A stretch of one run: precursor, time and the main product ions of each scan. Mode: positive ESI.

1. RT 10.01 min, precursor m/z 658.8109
117.0909(1000)|505.3343(773)|467.3101(766)|81.0305(670)|438.2881(651)|447.2917(645)|99.0798(564)|175.1343(525)|186.1273(519)|247.8319(498)|389.2500(486)|563.3823(461)|496.3257(424)|525.3613(395)

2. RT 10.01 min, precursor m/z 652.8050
337.1046(1000)|338.1097(301)|117.0933(60)|369.2377(53)|137.1062(50)|233.1741(49)|108.0869(48)|99.0807(42)|157.1231(42)|175.1283(41)

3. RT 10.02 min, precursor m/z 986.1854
986.1849(1000)|621.4190(588)|679.4584(490)|87.0440(446)|737.5054(417)|99.0794(385)|853.5891(384)|795.5447(347)|911.6331(346)|117.0907(334)|966.1608(325)|965.6630(324)|563.3751(322)|505.3322(299)

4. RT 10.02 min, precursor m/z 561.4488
559.3825(1000)|559.5229(728)|561.4497(631)|249.1454(569)|250.1478(108)|515.3135(85)|162.9109(83)|310.3106(70)|559.8519(70)|558.4850(68)|282.2820(61)|516.3232(61)|302.2076(59)|191.1081(50)

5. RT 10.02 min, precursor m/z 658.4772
117.0898(1000)|267.1758(964)|247.8293(872)|380.2469(749)|175.1324(644)|438.2888(633)|389.2523(566)|447.2913(553)|81.0308(505)|505.3330(478)|99.0798(449)|101.0955(434)|233.1773(424)|186.1224(400)

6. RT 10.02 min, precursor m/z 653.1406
337.1032(1000)|338.1082(225)|117.0896(138)|175.1328(103)|99.0791(68)|244.1662(62)|447.2913(58)|196.1403(56)|157.1235(55)|369.2427(55)|137.1062(52)|651.4623(49)|108.0841(44)|651.5343(41)

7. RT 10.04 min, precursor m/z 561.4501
559.5171(1000)|249.1473(739)|561.4500(703)|559.3804(662)|310.3125(199)|282.2855(95)|559.3050(87)|559.4323(84)|516.3239(72)|249.1149(69)|293.1661(67)|515.3098(67)|559.8680(65)|337.1074(63)

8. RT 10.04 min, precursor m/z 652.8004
337.1037(1000)|338.1048(157)|233.1737(84)|117.0926(68)|137.1073(65)|108.0875(64)|389.2567(54)|505.3253(54)|447.2898(51)|157.1222(51)|244.1720(48)|101.0967(42)|175.1341(42)

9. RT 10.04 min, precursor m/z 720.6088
720.6131(1000)|667.7889(715)|667.4493(700)|668.1241(359)|717.5436(304)|718.5215(196)|717.4848(169)|206.1440(108)|463.3192(105)|111.0228(101)|668.7959(97)|221.1189(93)|649.5605(89)|149.1368(87)

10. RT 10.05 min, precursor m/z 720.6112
667.7932(1000)|720.6091(965)|667.4574(851)|668.1311(363)|668.4453(224)|717.5101(186)|718.9959(111)|718.5888(105)|101.0743(103)|718.5457(100)|337.1083(95)|649.5669(92)|718.4667(92)|717.5624(91)

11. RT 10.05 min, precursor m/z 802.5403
802.5464(1000)|800.5465(354)|800.8929(311)|799.6065(293)|87.0434(232)|783.8703(158)|203.1291(128)|800.6306(111)|765.4910(99)|784.2040(94)|510.3360(88)|515.3755(85)|800.0518(82)|524.8378(79)

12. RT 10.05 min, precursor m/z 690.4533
667.7914(1000)|667.4565(716)|686.7983(604)|687.5179(428)|687.1424(416)|668.4653(333)|668.1298(256)|668.1160(240)|687.4485(209)|688.5007(198)|687.3251(135)|687.0961(121)|688.1550(121)|643.4445(119)

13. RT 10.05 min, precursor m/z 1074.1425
990.1890(1000)|989.6818(839)|990.6887(583)|988.6561(235)|991.1874(232)|989.1614(209)|991.6866(81)

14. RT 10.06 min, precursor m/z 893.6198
893.6273(1000)|891.6527(395)|101.0748(206)|841.9048(169)|891.1471(157)|841.5893(149)|889.7330(146)|613.4039(142)|206.1382(124)|329.2094(124)|874.3454(118)|257.1644(115)|612.3801(111)|889.6623(111)

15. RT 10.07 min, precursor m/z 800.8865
87.0441(1000)|797.6160(990)|800.8918(910)|798.6109(772)|795.5615(762)|568.3650(683)|798.5823(653)|200.1216(643)|783.5408(643)|118.1037(534)|798.9063(534)|523.3746(485)|117.0889(465)|295.8538(465)

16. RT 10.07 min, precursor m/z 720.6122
720.6142(1000)|667.4536(940)|667.7878(873)|668.1262(736)|668.4506(312)|718.5322(294)|87.0456(255)|717.4976(181)|717.5399(166)|718.4814(154)|717.6595(145)|225.0824(140)|662.6154(140)|668.7839(140)

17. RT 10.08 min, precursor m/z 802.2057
802.2093(1000)|800.5433(496)|799.5797(355)|799.5378(326)|799.6268(251)|87.0445(210)|667.4618(203)|800.6463(185)|798.6159(178)|783.5374(172)|799.4730(149)|783.8832(145)|331.2206(137)|798.8909(137)

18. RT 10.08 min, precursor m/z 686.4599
686.4660(1000)|667.4520(417)|667.7933(232)|471.3862(219)|683.5173(178)|684.5306(173)|247.8226(155)|683.5607(155)|175.1425(150)|684.4372(148)|684.4711(142)|668.1089(135)|616.5629(127)|117.0927(122)

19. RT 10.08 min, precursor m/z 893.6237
893.6191(1000)|891.6348(216)|889.7029(117)|890.6158(80)|891.7275(79)|891.1437(77)|841.5754(66)|892.0615(66)|709.6376(63)|889.6417(63)|842.8864(59)|583.4264(56)|613.3995(56)|379.2552(52)

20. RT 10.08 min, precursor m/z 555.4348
555.4326(1000)|553.8436(841)|553.3481(793)|553.2786(338)|551.9857(317)|552.3556(276)|133.0868(262)|552.4687(262)|553.6295(262)|552.6111(248)|513.3547(228)|183.0595(221)|101.0723(200)|246.1461(200)

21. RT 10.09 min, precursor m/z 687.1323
687.1352(1000)|685.4325(471)|667.7882(310)|667.4528(258)|117.0903(191)|684.4711(113)|684.5261(106)|467.3041(100)|403.2394(85)|685.5316(81)|668.1152(77)|685.1510(77)|679.4567(75)|685.5797(71)

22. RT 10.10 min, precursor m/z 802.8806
802.8785(1000)|800.5573(328)|801.2275(289)|800.8862(272)|799.6212(146)|81.0321(119)|87.0453(95)|800.4744(95)|800.6340(85)|784.2097(82)|363.9196(77)|668.4580(64)|186.1227(62)|799.2337(61)

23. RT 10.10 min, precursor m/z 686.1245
686.1294(1000)|667.7947(358)|667.4590(276)|683.5500(244)|679.4702(200)|683.5089(200)|117.0907(185)|684.4625(183)|157.1195(155)|403.2455(148)|438.2913(148)|398.2743(133)|684.5229(133)|401.2543(131)

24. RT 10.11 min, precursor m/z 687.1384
687.1364(1000)|685.4414(240)|667.7986(180)|685.1464(113)|81.0294(97)|668.1215(97)|487.3242(95)|667.4652(82)|684.4762(80)|403.2460(79)|619.3916(70)|685.5394(69)|267.1747(68)|175.1368(67)

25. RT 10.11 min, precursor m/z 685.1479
683.4481(1000)|685.1470(941)|244.1740(644)|621.4327(630)|99.0810(556)|403.2586(534)|438.2871(519)|683.5634(511)|409.2674(496)|233.1729(489)|487.3231(482)|447.2867(445)|683.5316(445)|302.2010(415)

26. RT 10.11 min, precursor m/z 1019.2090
1019.2122(1000)|1017.6917(519)|989.6882(167)|1016.2149(150)|1016.7439(137)|990.1962(114)|990.6874(89)|1017.2304(74)|1015.2515(67)|1015.6877(62)|1016.4450(57)|679.4490(53)|1015.7740(45)|738.5191(44)

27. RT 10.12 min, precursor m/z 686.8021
686.8021(1000)|233.1786(88)|684.8079(84)|667.7950(83)|99.0806(75)|117.0903(72)|685.1476(65)|679.4664(59)|447.2975(58)|244.1638(56)|467.3086(55)|496.3320(52)|667.4544(49)|247.8291(46)

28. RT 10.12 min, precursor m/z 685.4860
685.4783(1000)|683.5745(479)|621.4234(475)|117.0908(457)|683.5276(457)|467.3055(434)|683.4346(406)|305.8755(361)|445.2806(351)|682.4830(347)|389.2555(297)|447.2974(288)|680.4606(288)|679.4685(269)

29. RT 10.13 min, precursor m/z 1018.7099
1018.7048(1000)|1016.2339(159)|1016.7294(150)|1015.7294(132)|1015.1913(87)|990.1993(82)|988.6630(59)|795.5410(54)|989.6721(50)|853.5931(44)|931.6031(43)|1015.8035(41)|87.0463(39)|157.1206(38)

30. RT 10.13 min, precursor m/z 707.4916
365.1358(1000)|639.4929(279)|705.4741(209)|707.4814(198)|366.1396(196)|704.4825(163)|705.5456(125)|686.1348(124)|705.4092(111)|641.4965(108)|311.2909(92)|705.5836(81)|255.1578(79)|640.4970(78)

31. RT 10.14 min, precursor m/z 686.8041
686.8040(1000)|117.0902(83)|685.1551(83)|684.4831(63)|247.8304(58)|380.2433(52)|267.1817(51)|679.4669(48)|667.4447(48)|325.2299(46)|401.2438(46)|305.8782(45)|683.4068(45)|215.1476(44)

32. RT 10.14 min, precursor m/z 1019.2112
1019.2102(1000)|1017.6922(448)|1016.7401(107)|1016.2296(94)|1015.7447(80)|87.0448(62)|1015.2233(59)|1017.2400(59)|679.4619(52)|990.1763(48)|1017.1950(43)|1016.6680(42)|853.5819(41)|243.1647(39)

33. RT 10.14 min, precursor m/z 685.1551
685.1489(1000)|117.0914(653)|683.4686(598)|683.5347(485)|681.5410(481)|87.0449(469)|447.2893(440)|679.4693(418)|267.1816(368)|215.1553(347)|389.2498(306)|408.2622(280)|175.1330(268)|562.3553(255)

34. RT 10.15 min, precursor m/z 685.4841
683.5162(1000)|389.2598(838)|621.4204(798)|117.0863(730)|305.8678(669)|467.8077(635)|554.8856(622)|505.3381(615)|683.5605(601)|447.2999(575)|157.1238(554)|438.2896(527)|233.1721(507)|401.2599(507)

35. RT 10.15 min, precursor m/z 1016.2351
1016.2350(1000)|87.0453(554)|1012.7342(460)|679.4507(449)|621.4196(354)|117.0918(351)|1013.7497(277)|371.2345(274)|795.5552(246)|737.5006(221)|910.6145(207)|1014.7337(204)|968.3134(196)|1012.6642(189)

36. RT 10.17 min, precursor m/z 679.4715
365.1356(1000)|337.1046(399)|366.1397(331)|677.4324(237)|676.7910(215)|677.1182(148)|338.1044(95)|117.0918(86)|409.7694(80)|631.3980(77)|247.8288(74)|175.1303(72)|380.2532(65)|389.2522(59)

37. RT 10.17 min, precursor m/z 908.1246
908.1171(1000)|905.1353(217)|905.6536(216)|597.4863(151)|904.7147(124)|101.0734(118)|157.1183(118)|906.1495(117)|885.1262(104)|904.6439(83)|597.4122(76)|700.4853(76)|903.6537(74)|904.1168(74)

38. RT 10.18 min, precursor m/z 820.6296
820.6296(1000)|817.5777(164)|817.6262(68)|816.5559(55)|206.1395(54)|653.4914(52)|818.6160(50)|528.5940(44)|818.5789(44)|539.3743(40)|668.1118(40)|593.3687(39)|818.1436(37)|498.0901(36)

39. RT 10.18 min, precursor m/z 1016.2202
995.1819(1000)|389.2587(872)|737.5031(756)|233.1756(727)|87.0438(692)|679.4689(692)|621.4210(686)|1012.7003(674)|175.1340(645)|1013.7077(610)|854.6038(581)|680.4549(517)|795.5605(483)|853.5614(436)

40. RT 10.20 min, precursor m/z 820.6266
820.6268(1000)|817.6372(110)|653.5118(96)|818.5989(89)|749.5987(86)|816.5772(68)|687.0410(47)|658.5712(42)|764.1776(42)|755.8871(40)|802.8776(40)|814.6191(38)|818.0892(38)|686.8064(36)

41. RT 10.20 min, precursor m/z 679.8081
365.1367(1000)|337.1039(564)|677.4056(352)|677.4481(235)|117.0911(223)|366.1393(200)|677.1298(126)|248.1669(121)|447.2885(115)|247.8297(100)|175.1347(92)|621.4114(90)|267.1764(87)|677.7885(81)

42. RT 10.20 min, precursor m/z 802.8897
802.8881(1000)|801.2350(224)|799.6088(184)|87.0444(158)|800.5426(145)|800.6190(121)|262.2540(115)|800.8798(113)|117.0902(96)|781.6427(94)|263.2599(90)|233.1753(84)|795.5327(69)|799.9097(65)

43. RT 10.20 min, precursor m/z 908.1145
908.1196(1000)|905.6483(270)|905.1393(264)|906.1401(108)|905.7327(97)|885.1093(92)|87.0441(90)|884.6001(88)|863.5758(65)|805.5131(59)|905.5706(59)|319.1901(57)|886.1128(51)|903.7365(51)

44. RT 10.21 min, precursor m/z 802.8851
802.8859(1000)|800.8922(241)|801.2312(186)|800.5515(153)|87.0444(111)|799.6053(107)|117.0900(97)|799.6381(93)|800.6173(91)|496.3340(75)|799.5393(57)|795.5411(52)|250.2541(51)|525.3569(47)

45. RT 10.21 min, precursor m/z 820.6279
820.6317(1000)|817.6024(200)|816.5720(165)|817.5488(126)|818.6288(104)|817.6567(97)|819.0604(96)|818.5542(85)|818.0600(84)|653.5048(77)|157.1192(74)|686.8144(73)|85.8775(70)|158.1265(69)

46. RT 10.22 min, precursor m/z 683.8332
117.0916(1000)|679.4631(816)|389.2531(714)|447.2931(659)|467.3120(568)|186.1268(528)|438.2935(510)|267.1753(490)|496.3267(483)|99.0818(481)|366.1369(430)|621.4236(430)|680.4636(386)|244.1654(372)

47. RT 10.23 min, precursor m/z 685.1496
679.4600(1000)|685.1495(982)|175.1324(951)|325.2200(830)|267.1778(785)|621.4218(760)|389.2542(756)|505.3344(746)|117.0913(570)|101.0954(541)|186.1246(527)|447.2898(500)|496.3335(494)|563.3811(477)

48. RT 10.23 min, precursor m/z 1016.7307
1016.7393(1000)|1015.2097(552)|87.0436(305)|737.5060(249)|679.4597(240)|563.3787(215)|505.3401(179)|995.1911(179)|994.6849(154)|621.4211(149)|795.5419(138)|853.5855(136)|1014.7537(128)|233.1763(119)

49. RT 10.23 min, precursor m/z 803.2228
803.2200(1000)|801.2304(225)|800.5544(224)|800.8909(224)|801.5610(215)|117.0921(145)|87.0431(126)|800.6060(102)|801.6599(100)|799.5834(93)|799.6315(92)|175.1328(79)|781.6368(74)|795.5293(63)

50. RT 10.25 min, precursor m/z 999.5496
337.1046(1000)|338.1074(220)|685.4348(179)|686.4443(78)

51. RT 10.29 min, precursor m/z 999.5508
337.1045(1000)|338.1074(182)|685.4358(153)|686.4393(65)

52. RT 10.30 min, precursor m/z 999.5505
337.1053(1000)|685.4363(204)|338.1075(197)|686.4363(46)

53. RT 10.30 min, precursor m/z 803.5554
803.5576(1000)|801.5694(226)|801.2362(185)|801.9038(148)|800.8868(83)|800.5299(67)|447.2928(65)|800.5903(65)|796.5641(65)|554.8724(64)|686.7968(60)|525.3434(57)|554.3678(50)|737.4938(50)

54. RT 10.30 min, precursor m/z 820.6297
820.6280(1000)|686.4434(143)|803.2301(87)|685.4377(81)|816.5641(64)|153.1378(56)|817.5467(56)|817.6636(52)|426.4936(47)|802.8810(47)|686.7791(32)|818.5716(32)|305.1924(28)|482.3160(28)

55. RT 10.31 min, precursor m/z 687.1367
687.1357(1000)|685.4344(685)|685.1475(40)|679.4578(32)|117.0913(31)|447.2940(29)

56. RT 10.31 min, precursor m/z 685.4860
679.4604(1000)|505.3336(874)|621.4180(824)|409.2657(800)|117.0895(799)|563.3757(656)|438.2864(627)|447.2937(616)|389.2534(602)|496.3325(565)|175.1317(524)|363.9125(518)|305.8697(510)|157.1213(443)

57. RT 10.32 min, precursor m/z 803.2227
803.2230(1000)|801.5732(231)|801.2247(193)|554.3701(81)|117.0892(58)|621.4158(58)|687.1351(57)|795.5457(49)|800.8881(47)|186.1218(44)|438.2924(43)|680.4632(43)|796.2393(43)|175.1307(42)

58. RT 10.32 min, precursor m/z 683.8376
621.4144(1000)|389.2484(998)|679.4641(984)|505.3325(938)|438.2891(920)|447.2937(904)|409.2675(799)|117.0914(740)|305.8733(724)|467.3074(717)|563.3779(713)|496.3334(696)|380.2422(692)|247.8268(655)

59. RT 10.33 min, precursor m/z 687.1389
687.1379(1000)|685.4349(452)|685.1508(47)|679.4628(39)|247.8317(26)|505.3321(26)|117.0914(25)|621.4128(24)|438.2888(24)|267.1774(21)|215.1469(20)|175.1318(20)|563.3762(20)|99.0799(19)

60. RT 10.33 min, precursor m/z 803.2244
803.2205(1000)|801.5692(251)|801.2285(115)|795.5399(60)|409.2664(53)|81.0315(51)|467.3175(51)|438.2915(49)|799.6090(46)|262.2530(45)|583.8810(39)|800.8884(39)|87.0434(37)|737.5035(36)

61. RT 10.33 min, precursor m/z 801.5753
801.5649(1000)|99.0793(401)|117.0910(401)|780.6295(393)|795.5389(333)|799.5641(319)|799.6581(312)|175.1330(266)|438.2909(258)|262.2525(252)|525.3490(240)|554.3647(236)|679.4541(234)|263.2576(222)

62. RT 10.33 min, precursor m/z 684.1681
679.4611(1000)|447.2931(806)|505.3353(758)|117.0908(654)|467.3077(616)|438.2826(615)|621.4160(604)|99.0798(581)|409.2740(552)|496.3297(533)|663.4573(520)|325.2196(490)|389.2520(478)|267.1782(465)

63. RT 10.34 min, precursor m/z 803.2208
803.2213(1000)|801.5648(209)|801.2374(182)|737.5032(52)|117.0910(51)|496.3358(47)|800.5464(47)|799.6019(44)|795.5397(42)|247.8293(39)|467.3095(37)|612.4116(29)|554.3801(29)|267.1740(29)

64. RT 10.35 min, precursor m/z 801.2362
801.2371(1000)|799.6153(425)|797.5382(354)|505.3351(288)|583.8932(288)|467.3091(276)|496.3324(272)|799.5566(272)|99.0788(249)|583.4051(249)|797.6235(247)|641.4355(240)|737.4984(240)|525.3552(235)

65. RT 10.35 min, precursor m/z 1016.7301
1016.7283(1000)|853.5866(380)|795.5394(358)|737.5063(337)|679.4626(284)|621.4166(249)|563.3794(246)|87.0452(194)|622.4134(171)|389.2509(165)|911.6295(165)|505.3399(145)|796.5516(142)|1013.7365(135)

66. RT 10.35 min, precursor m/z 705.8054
365.1355(1000)|705.8085(746)|686.7996(606)|687.4739(496)|687.1334(405)|702.5312(275)|366.1361(152)|703.5164(145)|703.5739(139)|417.2673(127)|704.1541(124)|285.8533(118)|267.1726(92)|702.5981(92)

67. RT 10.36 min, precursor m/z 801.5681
801.5691(1000)|799.6168(232)|117.0903(209)|383.2610(197)|799.9151(171)|438.2871(170)|389.2503(160)|467.3134(155)|795.5523(155)|525.3538(148)|737.4976(138)|101.0957(135)|447.2920(120)|799.5306(116)

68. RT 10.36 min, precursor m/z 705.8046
705.8077(1000)|365.1362(632)|686.7942(317)|687.1378(248)|687.4677(241)|702.5311(156)|417.2638(109)|703.5490(109)|687.8081(106)|366.1370(102)|244.1683(98)|203.1259(89)|389.2138(88)|681.4606(85)

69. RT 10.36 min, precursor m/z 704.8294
365.1382(1000)|417.2608(240)|686.8101(201)|366.1413(135)|687.1498(125)|117.0911(123)|702.5244(118)|702.5721(118)|687.4585(91)|619.3965(88)|701.5314(84)|244.1656(78)|418.2694(75)|686.1012(75)

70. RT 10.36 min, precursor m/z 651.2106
337.1051(1000)|338.1034(227)|648.4390(134)|647.4202(72)|649.4359(69)|339.1165(66)|647.5244(53)|647.5570(42)

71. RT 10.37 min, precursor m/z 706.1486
706.1504(1000)|365.1378(690)|686.8099(302)|687.1426(197)|703.8209(168)|704.4739(144)|687.4703(108)|366.1447(105)|703.5732(94)|688.1450(86)|704.1609(69)|99.0811(65)|704.5789(64)|687.8107(43)

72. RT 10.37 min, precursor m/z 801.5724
801.5782(1000)|795.5467(567)|467.3059(495)|799.5890(322)|233.1760(315)|563.3678(315)|99.0817(310)|505.3381(298)|389.2545(281)|799.9153(276)|302.2126(260)|115.0767(248)|409.2576(248)|798.5948(233)

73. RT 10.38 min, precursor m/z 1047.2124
1047.2155(1000)|1045.2446(204)|1044.7308(172)|1018.7047(137)|1019.2029(105)|1024.2067(79)|1019.7110(78)|87.0444(68)|1044.2170(64)|1043.2748(61)|200.1172(54)|853.5906(50)|1023.6811(48)|621.4090(44)

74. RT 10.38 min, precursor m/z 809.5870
809.5907(1000)|283.2657(591)|807.5364(547)|806.5520(443)|807.6287(368)|805.5170(362)|87.0427(343)|101.0719(261)|806.6240(220)|687.1432(217)|284.2589(138)|429.2725(138)|530.3555(138)|806.3240(135)

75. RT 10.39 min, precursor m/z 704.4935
365.1387(1000)|701.5475(237)|687.1398(200)|175.1329(181)|117.0928(180)|233.1749(176)|186.1259(149)|702.5089(143)|701.4822(136)|621.4390(121)|81.0325(119)|417.2554(114)|702.8026(109)|366.1392(104)

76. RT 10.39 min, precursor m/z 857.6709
857.6722(1000)|803.2206(151)|803.5597(133)|853.6975(102)|855.6837(98)|854.6528(97)|853.5416(73)|283.2633(65)|802.8940(65)|803.8975(63)|409.2614(62)|467.8178(62)|458.2990(53)|99.0789(53)

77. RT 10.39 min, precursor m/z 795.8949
793.4863(1000)|409.2676(420)|438.3027(363)|737.5021(348)|467.3086(330)|554.3677(320)|215.1560(304)|505.3326(294)|793.6498(281)|235.1725(278)|525.3502(278)|325.2204(276)|679.4621(271)|175.1358(268)

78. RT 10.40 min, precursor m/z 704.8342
365.1385(1000)|704.8373(340)|687.1410(331)|686.8094(286)|701.5379(279)|366.1407(276)|87.0436(262)|417.2640(222)|117.0919(201)|702.4976(181)|267.1773(179)|229.1472(160)|247.8293(151)|325.2254(142)

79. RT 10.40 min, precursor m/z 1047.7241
1047.7209(1000)|1044.2319(179)|1045.2242(172)|1044.7316(161)|87.0443(152)|1045.7511(118)|911.6434(108)|1024.2242(69)|1018.7083(66)|1019.2095(63)|1045.6573(47)|1045.4716(38)|989.1686(36)|385.2536(34)

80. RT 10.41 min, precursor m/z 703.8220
365.1382(1000)|87.0451(481)|117.0902(333)|700.4955(271)|186.1236(254)|703.8247(254)|686.8013(234)|701.3867(234)|445.2723(227)|701.5419(219)|699.9896(214)|417.2526(199)|99.0771(185)|247.8309(185)

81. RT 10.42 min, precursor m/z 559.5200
559.5211(1000)|557.4536(15)|556.4197(7)|176.1408(7)|337.0896(6)|534.1462(6)|515.3201(6)|204.1395(6)|344.2381(6)|403.9149(6)|198.0517(5)|516.3053(5)|557.3434(5)|401.7526(5)

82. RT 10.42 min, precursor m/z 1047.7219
1047.7268(1000)|1045.2363(239)|1044.7356(233)|1045.7485(204)|1044.2306(125)|1023.6951(57)|1045.1387(52)|359.1992(43)|969.6758(43)|203.1274(42)|87.0451(42)|1019.7033(42)|621.4167(35)|1024.7092(35)

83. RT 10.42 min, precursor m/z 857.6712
857.6733(1000)|803.2284(314)|803.5652(238)|175.1332(178)|855.6157(159)|854.6113(149)|802.8875(145)|853.5906(137)|737.4980(130)|854.6846(120)|853.6909(109)|409.2691(102)|803.8942(102)|496.8271(100)

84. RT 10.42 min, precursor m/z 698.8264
696.4773(1000)|696.1359(816)|696.8024(772)|630.5395(545)|87.0431(479)|697.1360(469)|631.5530(384)|215.1485(269)|175.1329(266)|695.5281(205)|695.5875(195)|386.2321(192)|409.2655(189)|186.1201(186)

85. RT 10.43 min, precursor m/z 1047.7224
1047.7198(1000)|1044.7222(228)|1045.2394(164)|1044.2262(108)|1045.7468(93)|87.0424(55)|1024.7053(42)|1019.2231(40)|1023.7095(40)|1024.1981(39)|88.0462(34)|505.3329(27)|1018.6932(26)|203.1294(25)

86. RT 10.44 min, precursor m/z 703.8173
365.1358(1000)|703.8094(524)|87.0450(485)|175.1349(420)|563.3790(325)|325.2255(308)|487.3210(294)|117.0908(278)|700.4797(231)|679.4534(207)|233.1737(203)|525.8476(197)|438.7841(193)|302.2064(189)

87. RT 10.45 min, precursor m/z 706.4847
706.4818(1000)|365.1358(148)|704.4848(124)|704.8240(76)|87.0426(61)|704.1483(58)|117.0908(53)|679.4643(51)|305.8735(42)|81.0316(41)|186.1258(38)|175.1323(37)|409.2660(37)|447.2830(35)

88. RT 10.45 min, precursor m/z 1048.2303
1048.2273(1000)|1046.7007(750)|1045.7458(189)|1044.7229(169)|1045.2488(137)|1044.2183(129)|1046.2502(66)|1023.6966(65)|87.0445(37)|1024.2043(31)|447.2883(30)

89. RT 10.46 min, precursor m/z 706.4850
706.4842(1000)|365.1383(105)|704.4946(94)|704.8295(71)|704.1548(63)|87.0432(44)|447.2951(40)|703.8196(39)|81.0313(37)|704.9797(36)|679.4554(35)|409.2719(33)|117.0908(31)|389.2580(30)

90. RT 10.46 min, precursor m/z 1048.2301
1048.2289(1000)|1046.7056(769)|1045.2377(138)|1045.7572(104)|87.0445(103)|1044.7382(96)|1044.2321(92)|1046.2461(63)|1024.2083(42)|853.5814(33)

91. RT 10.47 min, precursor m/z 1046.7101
1046.7047(1000)|1044.7268(201)|1044.2317(147)|87.0445(134)|679.4607(64)|1023.7072(63)|621.4106(61)|1024.1973(60)|795.5472(58)|505.3434(57)|737.4971(45)|200.1233(44)|563.3812(41)|1025.2096(41)

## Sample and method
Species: Homo sapiens
MS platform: maXis
Preparation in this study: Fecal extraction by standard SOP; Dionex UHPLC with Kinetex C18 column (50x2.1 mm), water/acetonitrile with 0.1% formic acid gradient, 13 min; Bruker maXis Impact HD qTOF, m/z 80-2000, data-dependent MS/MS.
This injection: material: feces
Title: Danone fermentation study
MassIVE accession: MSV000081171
